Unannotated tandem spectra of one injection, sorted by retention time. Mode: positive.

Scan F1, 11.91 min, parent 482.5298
s > 25 %:
482.529 480.547 254.287
m 5–25 %:
226.253 230.245 282.316 354.405 394.429 158.968 181.958

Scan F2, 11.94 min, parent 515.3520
s > 25 %:
515.351
m 5–25 %:
410.781 426.803 144.067 92.055 513.509 206.097 469.328 469.366 107.972

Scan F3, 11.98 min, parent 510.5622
s > 25 %:
508.581 510.565
m 5–25 %:
282.318 283.268 136.038 248.164 257.267 318.788 158.023 254.282

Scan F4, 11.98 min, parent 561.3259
s > 25 %:
561.327 559.516 559.377
m 5–25 %:
515.322 522.355 222.975 310.313 125.033 503.060 282.276

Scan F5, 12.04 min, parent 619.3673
s > 25 %:
619.366
m 5–25 %:
573.366 411.987 117.093 560.518 209.191 203.120 252.972 456.023 342.316

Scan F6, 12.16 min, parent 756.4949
s > 25 %:
184.073
m 5–25 %:
87.042 648.419 585.372 117.088 619.526 756.485 258.161 571.522 203.127

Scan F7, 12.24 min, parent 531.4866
s > 25 %:
531.485
m 5–25 %:
101.061 162.050 259.209 528.578 109.099 151.152 145.107 177.055 482.384

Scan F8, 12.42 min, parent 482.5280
s > 25 %:
480.551 482.527 282.317 255.285
m 5–25 %:
464.522 254.286 465.527 226.255 479.554 87.115

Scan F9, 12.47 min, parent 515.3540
s > 25 %:
515.354 256.264
m 5–25 %:
228.227 240.265 327.205 210.971 311.294 133.937 512.498 369.805

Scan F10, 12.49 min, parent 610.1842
s > 25 %:
355.069 299.064 285.012 266.997 149.044 281.048 222.082 356.076
m 5–25 %:
147.063 344.972

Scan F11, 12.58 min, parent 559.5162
s > 25 %:
559.519 557.574 400.270 544.538 183.081 346.340
m 5–25 %:
516.958 163.004 355.976 385.999

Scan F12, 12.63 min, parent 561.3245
s > 25 %:
559.381 561.327 559.516 516.317
m 5–25 %:
256.185 515.317 524.879 558.571 299.305 175.035

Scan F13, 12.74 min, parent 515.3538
s > 25 %:
515.352 256.267 469.324
m 5–25 %:
283.258 512.556 411.273 109.099 511.562 292.140 281.289

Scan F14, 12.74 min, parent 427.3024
s > 25 %:
427.303
m 5–25 %:
424.490 425.449 311.297 424.462 226.949 180.177 200.201 175.027 184.139

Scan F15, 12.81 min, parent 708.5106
s > 25 %:
607.390 663.452 551.325 552.337 495.265 664.449 608.388
m 5–25 %:
665.460 706.438 216.920

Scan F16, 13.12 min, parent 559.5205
s > 25 %:
559.516
m 5–25 %:
515.322 557.378 329.135 270.984 281.169 162.995 250.968 158.966 218.922

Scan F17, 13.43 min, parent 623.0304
s > 25 %:
623.030 540.007 85.078 434.733 247.904 413.969
m 5–25 %:
455.983 527.218 558.009 477.990

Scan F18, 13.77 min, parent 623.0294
s > 25 %:
623.028 558.022 540.005 393.969 477.988 204.976 415.975 445.874
m 5–25 %:
541.021 129.102

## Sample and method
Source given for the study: Homo sapiens
MS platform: maXis
Preparation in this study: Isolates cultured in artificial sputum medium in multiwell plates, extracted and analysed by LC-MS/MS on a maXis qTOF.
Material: culture
Medium: artificial sputum medium
Study: CF Strains ASM Media
